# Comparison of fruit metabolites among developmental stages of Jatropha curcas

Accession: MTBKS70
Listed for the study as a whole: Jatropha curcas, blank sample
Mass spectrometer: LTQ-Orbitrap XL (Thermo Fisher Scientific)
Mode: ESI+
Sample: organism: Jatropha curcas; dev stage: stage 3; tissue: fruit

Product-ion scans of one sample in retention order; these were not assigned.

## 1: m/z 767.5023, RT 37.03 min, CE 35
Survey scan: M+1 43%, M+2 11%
749.3627   1000
750.3448   365
751.3901   73
739.2870   68
654.2660   65
722.2814   42
731.3617   41
723.3318   34
740.3074   31
636.3012   27
655.3213   25
732.3755   19
609.0991   15
721.1578   14
724.3427   12
637.2875   11
705.3282   10

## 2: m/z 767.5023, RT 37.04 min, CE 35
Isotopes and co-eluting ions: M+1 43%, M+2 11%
749.3315   1000
750.3681   443
751.3557   107
739.2989   64
654.3201   52
740.3830   41
731.4113   32
723.3012   31
722.2296   31
655.3418   26
732.4008   25
636.3163   17
724.3752   12
721.2888   12
752.4029   11
705.3350   10
637.3722   10

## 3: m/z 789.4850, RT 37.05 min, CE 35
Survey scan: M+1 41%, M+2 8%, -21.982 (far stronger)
745.4435   1000
761.4505   359
771.4371   343
746.4418   189
717.4941   112
727.4418   83
762.5936   74
772.4891   71
648.4461   29
718.6352   29
743.4973   23
704.5351   22
728.6161   18
662.4818   17
660.5315   16
675.5726   13
716.5743   11
676.4523   11
701.4981   10

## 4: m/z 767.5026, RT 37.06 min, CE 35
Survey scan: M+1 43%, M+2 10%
749.3431   1000
750.3644   338
739.2987   78
654.2244   73
731.3602   62
722.2711   51
636.3347   40
723.2587   29
732.4335   21
655.3260   21
609.2197   20
721.2701   19
740.4050   19
704.2844   11
665.2460   11
637.2698   11
496.0660   11

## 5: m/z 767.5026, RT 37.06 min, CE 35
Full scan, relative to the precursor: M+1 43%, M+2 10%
749.3605   1000
750.3519   370
739.2868   90
751.3940   77
654.2772   67
731.3987   52
723.3173   36
722.2366   31
636.2770   30
655.3587   26
732.3770   24
609.2161   21
740.3684   19
721.4099   19
705.3427   14
637.2811   11

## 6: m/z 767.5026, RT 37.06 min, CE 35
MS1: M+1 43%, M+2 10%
749.4031   1000
750.3803   616
751.3771   125
739.2935   70
654.2589   56
740.4046   44
723.2698   42
655.2876   36
731.4310   32
732.3567   29
722.2113   27
636.3581   17
724.2897   15
637.3381   14
752.4731   13
609.2692   11

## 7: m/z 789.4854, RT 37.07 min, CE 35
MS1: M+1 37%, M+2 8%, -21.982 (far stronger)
745.4468   1000
761.4960   364
771.4644   347
746.5569   214
717.5325   115
762.4833   91
727.4344   90
772.4965   86
718.5713   35
648.4473   34
704.4819   24
743.4901   24
716.9053   20
728.5227   18
676.4738   16
660.6247   12
662.5523   11
688.5476   11

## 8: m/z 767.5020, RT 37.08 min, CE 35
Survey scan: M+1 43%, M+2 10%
749.3223   1000
750.3696   314
739.3049   78
654.2722   72
731.4066   57
722.2410   45
636.2844   33
723.2752   29
609.2474   25
721.3698   25
732.3696   20
655.2657   18
705.3770   17
668.3553   12
665.3826   11
704.2424   11
740.4467   11

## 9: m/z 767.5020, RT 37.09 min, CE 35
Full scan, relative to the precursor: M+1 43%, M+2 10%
749.3497   1000
750.3336   377
739.2101   91
748.7106   72
751.3794   67
654.2985   67
731.4551   47
723.2726   38
722.2836   33
636.2365   31
740.3470   29
721.4174   27
732.4245   23
655.3595   23
609.1854   21
724.3170   12
705.3128   11
637.2799   10

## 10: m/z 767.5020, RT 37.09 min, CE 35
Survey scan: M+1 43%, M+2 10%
749.4011   1000
750.3500   408
751.3635   92
739.3238   67
654.2729   52
731.4797   38
723.3537   31
722.3543   31
655.2955   28
740.3690   27
732.4254   20
636.3019   17
721.4450   15
609.3127   14
724.4600   12
637.3362   11
752.3412   10

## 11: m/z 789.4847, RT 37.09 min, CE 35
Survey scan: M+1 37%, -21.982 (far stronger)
745.4513   1000
746.4622   387
761.4389   367
771.4477   343
762.5008   159
717.4877   135
772.4673   125
747.5154   82
727.5185   82
718.5317   66
728.4939   40
763.5421   34
743.5961   31
648.4276   30
773.4684   28
404.4756   27
704.4801   20
660.3780   17
662.6595   17
675.6202   15
726.8774   12
690.4299   12

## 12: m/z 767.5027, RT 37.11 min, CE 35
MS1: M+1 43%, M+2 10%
749.3502   1000
750.3313   304
654.2823   72
739.2670   67
731.4645   57
722.3267   47
636.2881   37
723.2783   31
740.3708   27
721.4023   23
732.3967   22
655.3820   20
609.1229   17
705.3914   14
637.3136   14
704.2480   13

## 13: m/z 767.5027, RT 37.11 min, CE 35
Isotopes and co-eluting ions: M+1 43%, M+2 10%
749.3120   1000
750.3677   354
739.2610   72
751.4504   70
654.3858   66
723.3412   39
731.5092   36
722.2823   34
636.2637   32
740.3203   28
732.4108   19
721.4662   18
655.3203   16
637.3300   13
609.3781   12
724.4162   11
705.4231   11

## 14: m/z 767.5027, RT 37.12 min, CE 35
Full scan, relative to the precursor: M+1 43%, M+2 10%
749.3619   1000
750.3658   509
751.3493   117
739.2556   61
654.2488   49
731.3989   40
740.3454   37
722.3121   34
655.2606   33
723.2725   33
732.4448   29
636.3181   18
609.2183   15
721.4054   14
752.3438   14
724.3426   13
705.3731   12
637.3271   10

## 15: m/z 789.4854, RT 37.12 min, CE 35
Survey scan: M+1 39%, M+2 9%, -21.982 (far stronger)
745.4761   1000
761.5051   380
771.4855   338
746.5073   222
717.5069   122
727.4417   80
772.4839   80
762.5997   71
718.5479   40
648.4357   30
704.4380   24
728.5424   21
676.4918   17
743.5335   17
662.5439   17
716.9022   13
660.5540   13
690.4151   10

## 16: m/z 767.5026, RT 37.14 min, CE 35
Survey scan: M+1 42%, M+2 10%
749.3322   1000
750.3440   353
739.2996   76
654.1984   74
731.3919   56
722.2209   54
636.2991   36
723.2926   31
732.4817   29
655.2784   25
740.4572   21
721.2643   20
609.3249   19
704.1015   15
637.4014   15
705.2688   13

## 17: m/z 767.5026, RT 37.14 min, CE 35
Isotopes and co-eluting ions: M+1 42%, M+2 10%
749.4080   1000
750.3961   323
739.3599   72
654.2841   68
751.3334   57
731.4357   50
722.2170   46
723.3358   33
740.3493   25
655.2128   24
636.2584   23
732.5379   22
609.2870   19
721.1635   10

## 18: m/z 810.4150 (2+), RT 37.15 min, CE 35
736.5575   1000
801.7878   425
679.8228   345
680.4653   277
1164.4303   213
666.1016   172
1165.4346   142
722.5700   129
1221.5745   121
737.4040   109
788.4973   96
1065.3691   88
802.5084   84
787.8185   79
793.2331   77
1222.5437   50
1066.4353   47
994.4172   45
995.5549   33
794.1209   28
727.8320   26
1166.6079   25

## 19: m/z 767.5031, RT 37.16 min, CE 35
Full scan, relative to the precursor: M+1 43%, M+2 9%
749.3137   1000
750.3342   320
654.2662   74
739.2225   68
731.4458   54
722.3401   45
636.2345   39
740.2704   24
732.4888   23
723.3113   22
609.2411   22
721.3400   17
704.2288   15
655.2374   13
637.2522   11

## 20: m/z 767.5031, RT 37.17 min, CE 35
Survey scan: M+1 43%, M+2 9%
749.3378   1000
750.3396   355
739.2961   75
751.3959   66
654.2580   64
731.3487   54
722.2720   35
723.2979   32
740.3820   27
636.2892   27
655.3275   20
732.3980   15
609.3810   14
721.1753   13
724.3815   10
704.1480   10
637.3160   10

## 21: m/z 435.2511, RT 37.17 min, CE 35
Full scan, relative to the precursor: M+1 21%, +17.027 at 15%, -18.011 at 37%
416.9806   1000
337.2576   334
263.2137   133
245.2093   79
173.0896   20
155.0969   20

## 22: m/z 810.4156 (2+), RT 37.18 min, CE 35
736.5727   1000
680.1177   528
801.9467   416
1164.4855   203
788.1063   163
722.5526   129
1165.4614   109
737.4685   102
1065.4338   89
665.7964   85
1221.5256   82
666.4742   78
1066.5406   66
1222.5682   49
994.3137   48
793.1030   44
793.9748   39
727.9420   33
1166.4545   28
308.2375   27
995.2803   25
456.2121   23

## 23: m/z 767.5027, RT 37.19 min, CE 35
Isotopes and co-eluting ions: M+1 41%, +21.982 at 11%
749.3386   1000
750.3393   329
739.2635   74
654.2689   68
731.3984   61
636.2053   38
722.3293   37
723.4161   32
721.4236   28
655.3044   23
609.2228   22
732.3919   21
637.2255   16
740.3704   15
704.1271   14
705.2671   13

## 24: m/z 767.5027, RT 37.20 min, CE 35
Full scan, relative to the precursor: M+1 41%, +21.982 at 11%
749.3840   1000
750.3425   342
739.2868   74
751.4093   62
654.3026   61
731.4444   42
722.2574   39
723.3404   33
732.4363   27
636.3411   25
740.3391   21
655.3633   20
721.2402   16
637.3010   11
609.2969   11

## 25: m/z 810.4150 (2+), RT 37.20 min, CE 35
736.4022   1000
737.1179   941
680.6295   534
679.8329   456
1164.4529   342
722.6091   225
666.0306   216
1165.4856   196
787.8361   192
788.5457   170
801.9979   146
1065.4497   137
1221.4762   121
1222.4869   86
793.6514   76
994.3552   76
1066.5133   65
723.6137   65
1166.4883   59
801.3719   53
792.7632   51
728.5710   47

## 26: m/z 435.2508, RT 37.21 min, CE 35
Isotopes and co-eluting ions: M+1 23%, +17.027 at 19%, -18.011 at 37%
417.0485   1000
337.2526   562
263.2093   212
416.4053   110
154.9842   33
173.0638   21
361.1121   15

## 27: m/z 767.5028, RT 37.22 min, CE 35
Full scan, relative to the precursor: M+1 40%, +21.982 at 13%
749.3262   1000
750.3394   333
739.2320   89
654.2869   73
731.3897   52
722.2158   46
636.2783   43
723.2615   28
740.3710   24
609.1813   24
721.2258   19
732.4690   16
704.1584   14
705.4046   14
655.2521   14
637.3609   13
665.2302   11
579.2454   11

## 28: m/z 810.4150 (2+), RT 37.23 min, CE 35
736.3370   1000
737.1188   931
679.8990   519
680.5180   438
1164.4680   344
788.0600   242
801.7739   224
1165.4634   192
723.0113   172
1065.4020   146
665.8231   137
1221.4379   125
722.3041   112
1222.5210   101
793.5429   97
666.6136   88
788.8884   72
1166.4819   70
994.4296   69
728.4104   68
1066.4885   66
681.3710   62

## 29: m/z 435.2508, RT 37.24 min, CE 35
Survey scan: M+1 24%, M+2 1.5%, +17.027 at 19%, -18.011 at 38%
416.9558   1000
337.2548   310
245.2914   81
155.0189   19
173.0425   15

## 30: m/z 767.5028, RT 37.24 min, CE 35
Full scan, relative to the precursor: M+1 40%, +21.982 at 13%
750.3057   1000
740.2921   62
732.3575   56
655.3506   40
723.2872   40
637.3051   27
722.2990   18
610.2728   16
724.3462   14
705.2070   11
654.4520   11

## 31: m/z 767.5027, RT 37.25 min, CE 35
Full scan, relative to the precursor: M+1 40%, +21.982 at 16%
749.3760   1000
750.3743   296
654.2402   72
739.2307   66
731.4365   53
722.3124   37
636.2922   37
723.2787   29
721.4953   29
740.1661   25
655.2286   20
732.5153   18
609.2510   17
705.3726   13
704.1076   13
637.2364   12
579.2634   11

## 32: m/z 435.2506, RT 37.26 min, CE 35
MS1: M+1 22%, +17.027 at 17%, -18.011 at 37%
416.9596   1000
337.2932   304
263.2164   120
245.2499   87
155.1432   18
173.0046   14

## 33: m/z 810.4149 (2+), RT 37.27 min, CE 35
736.3688   1000
737.0406   917
680.0955   831
1164.5485   290
788.0693   253
722.6633   223
801.7838   219
1165.5397   181
681.1910   159
665.8425   129
1065.4229   126
1221.3873   113
666.6469   110
793.2059   98
1222.5537   93
994.4913   79
1066.4166   78
737.9881   78
1166.4766   65
794.0880   61
727.6114   55
723.5705   53

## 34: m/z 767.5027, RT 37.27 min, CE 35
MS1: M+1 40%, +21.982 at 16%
750.2908   1000
740.2401   63
732.4802   50
655.3083   46
723.2742   39
637.2581   28
722.2333   17
705.0464   17
610.2787   15
654.2560   13
724.3585   11

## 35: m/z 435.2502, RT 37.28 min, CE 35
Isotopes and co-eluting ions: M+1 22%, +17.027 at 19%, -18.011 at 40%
417.0495   1000
337.2576   355
263.2386   127
416.3983   104
245.2791   76
172.9707   19
154.9693   18

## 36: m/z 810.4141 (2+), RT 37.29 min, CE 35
736.3431   1000
680.0306   822
737.0687   759
1164.4983   277
801.7868   267
666.1013   232
788.5245   206
1165.5499   191
722.5938   173
681.0269   162
787.8177   129
1065.3645   120
1221.4414   111
793.3621   99
1222.5231   92
1066.4845   79
723.6423   76
994.3896   62
666.9587   59
728.4278   52
738.0718   50
1166.5713   50

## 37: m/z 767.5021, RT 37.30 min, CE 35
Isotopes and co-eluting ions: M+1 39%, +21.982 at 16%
749.3132   1000
750.3112   313
739.2055   76
654.2717   69
731.4204   56
722.3069   45
636.2410   38
723.3516   29
732.3962   22
740.3411   20
609.2741   19
655.2895   16
721.3340   16
637.3081   14
705.3945   13
704.2791   10

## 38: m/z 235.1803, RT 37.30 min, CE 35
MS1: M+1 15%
86.0593   1000
87.0760   500
166.1250   106
151.0327   13

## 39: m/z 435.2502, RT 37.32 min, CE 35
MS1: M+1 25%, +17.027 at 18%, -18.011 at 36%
417.0188   1000
337.2188   336
416.3819   145
263.1880   135
245.2328   82
173.0970   17
155.0283   16
361.0042   10

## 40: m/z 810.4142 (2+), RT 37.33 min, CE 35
736.4119   1000
737.1124   927
680.0872   832
1164.5168   343
788.0828   250
666.0760   216
801.7701   196
1165.5310   193
723.1102   124
1221.5120   123
1065.4111   123
681.0669   121
722.3458   100
793.3706   94
1066.4883   78
1222.5708   77
994.3896   71
727.8846   67
788.9982   61
1166.5311   60
794.0939   45
456.2697   43

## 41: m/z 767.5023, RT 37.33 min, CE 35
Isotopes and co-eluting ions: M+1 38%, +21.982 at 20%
749.3371   1000
750.3582   309
739.2689   81
654.3225   69
722.2798   48
731.4490   45
636.3693   40
723.3174   27
609.1954   22
721.2542   20
732.4156   19
740.3598   17
655.4017   14
704.3151   13
705.3972   12
637.3915   11

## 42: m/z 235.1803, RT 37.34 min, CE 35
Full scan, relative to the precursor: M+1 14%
86.0746   1000
87.0554   485
166.1669   112
151.0485   16

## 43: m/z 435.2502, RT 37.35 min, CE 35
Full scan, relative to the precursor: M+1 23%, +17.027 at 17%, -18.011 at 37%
417.0251   1000
337.2126   327
263.2327   139
416.3773   139
155.0239   20
173.0549   16

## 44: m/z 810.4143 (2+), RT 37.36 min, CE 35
736.5775   1000
680.0774   501
737.6012   216
1164.4545   202
1165.5015   139
666.1117   137
722.6151   119
801.8525   110
788.6454   106
681.1461   102
1221.5693   93
787.8836   83
1065.4153   82
793.6690   57
1222.6472   56
1066.4348   51
723.5633   46
994.4312   42
1166.5288   38
308.2823   34
728.1431   31
667.0914   25

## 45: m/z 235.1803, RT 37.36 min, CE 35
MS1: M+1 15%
86.0556   1000
87.0521   57
166.1232   12

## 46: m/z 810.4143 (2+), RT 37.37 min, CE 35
737.0118   1000
680.1702   550
802.5272   419
801.8416   375
736.3023   332
1165.5258   207
1164.6552   196
788.3199   169
681.0146   161
722.7166   151
666.5075   131
1222.5552   90
1221.4877   77
1065.6052   76
1066.5295   70
665.8531   68
794.0106   64
1166.4542   64
789.1865   45
737.9461   44
994.3759   40
723.5892   39

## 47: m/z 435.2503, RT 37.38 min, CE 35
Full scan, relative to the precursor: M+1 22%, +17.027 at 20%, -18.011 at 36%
417.1006   1000
337.2902   331
416.4174   139
245.2954   97
155.0057   21
173.0723   19
262.7350   15

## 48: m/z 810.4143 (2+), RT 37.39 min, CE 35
736.4302   1000
737.1860   696
680.5485   423
679.7880   384
1164.4435   277
788.1008   239
802.0012   193
666.0682   191
722.6317   163
1165.4833   144
1221.4862   110
1065.4579   110
793.3447   85
1222.5511   78
1066.4543   72
994.4478   64
1166.4344   59
801.3750   54
727.6537   47
723.6434   44
728.5722   43
666.9910   42

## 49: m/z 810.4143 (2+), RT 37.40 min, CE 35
736.6543   1000
680.1241   565
801.8254   374
802.5246   249
737.4557   222
1164.4116   186
722.7321   171
1165.4686   169
788.2017   152
666.2076   136
681.0463   92
1221.5331   86
1065.4014   84
1222.5804   64
1166.5587   53
1066.4395   51
789.0206   43
994.4543   43
793.9756   43
793.0716   37
728.1998   30
308.2041   29

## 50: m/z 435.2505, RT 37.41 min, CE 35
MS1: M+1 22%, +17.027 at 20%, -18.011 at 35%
417.0050   1000
337.3048   250
263.2192   119
245.2704   73
336.6905   22
154.9623   19
173.1300   15

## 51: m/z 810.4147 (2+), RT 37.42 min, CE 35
736.3375   1000
737.0549   826
680.0258   785
1164.4604   277
788.0598   234
801.8446   212
1165.4984   188
681.0683   185
722.6404   177
1065.4420   131
665.8893   125
1221.4800   121
666.5406   113
793.6204   107
737.9864   92
1222.5834   89
1066.3948   75
727.7172   69
994.3804   65
1166.5360   62
789.0486   50
723.5137   49

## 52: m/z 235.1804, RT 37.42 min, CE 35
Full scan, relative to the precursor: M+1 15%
86.0124   1000
87.1539   61
166.0927   14

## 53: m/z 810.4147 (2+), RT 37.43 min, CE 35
737.1461   1000
680.5023   671
736.4570   618
802.4601   464
801.8444   334
1165.4719   283
679.7768   252
666.1303   232
788.2353   221
1164.4794   210
722.6567   157
1066.3555   113
1222.6218   107
1065.4663   100
788.9860   91
1221.4871   88
1166.4875   88
723.4099   74
794.0128   61
666.9547   48
995.3775   46
994.3538   46

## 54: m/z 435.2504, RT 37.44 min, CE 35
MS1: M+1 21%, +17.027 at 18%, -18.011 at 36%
416.9951   1000
337.2334   281
263.1844   126
155.0648   19
172.9978   16

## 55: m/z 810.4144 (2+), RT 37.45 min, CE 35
736.5929   1000
680.0775   514
1164.4449   190
737.5576   172
801.7640   141
722.6512   129
681.2276   113
1165.4517   112
788.4697   101
665.8807   86
787.8375   71
1065.5862   68
1221.5269   65
1222.5070   53
666.7304   52
1166.5366   44
793.0655   42
994.4041   42
1066.4526   36
727.8008   32
723.5911   31
802.5288   25

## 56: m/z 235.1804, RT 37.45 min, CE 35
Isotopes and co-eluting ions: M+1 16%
86.0529   1000
87.1309   56

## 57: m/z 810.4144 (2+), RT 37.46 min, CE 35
736.6881   1000
680.4961   470
802.5027   339
801.7847   281
679.8168   213
737.5300   181
1165.5117   176
1164.4343   173
722.7553   161
666.2280   151
788.4373   103
1222.5312   85
1066.4758   77
1221.5000   73
1065.3550   73
793.7053   65
1166.4454   54
787.7922   52
789.1303   52
994.4041   44
667.0049   34
995.4133   32

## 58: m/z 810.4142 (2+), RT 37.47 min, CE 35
736.6070   1000
679.9057   321
680.5591   277
1164.4152   188
737.5313   174
788.0788   146
666.1271   145
801.8558   128
1165.5251   116
1065.4048   93
793.5190   84
1221.4956   83
722.4233   75
723.1400   73
789.0440   47
1222.5186   47
1166.5537   46
994.3454   46
1066.4397   44
728.1701   42
735.9965   30
308.2153   28

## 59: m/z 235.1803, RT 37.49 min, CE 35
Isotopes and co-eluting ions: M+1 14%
86.0382   1000
87.0668   57
166.1557   11

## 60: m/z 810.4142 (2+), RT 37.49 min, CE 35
736.8029   1000
680.4598   699
802.2574   524
737.4857   376
1165.5154   268
666.2584   179
788.2740   163
722.7983   149
679.8282   142
1164.5171   138
803.0204   114
1066.4570   103
1222.4609   99
1166.4709   93
788.9933   89
793.6466   69
723.5065   64
1065.4463   56
728.1639   52
666.9922   52
794.3457   50
1221.5038   44
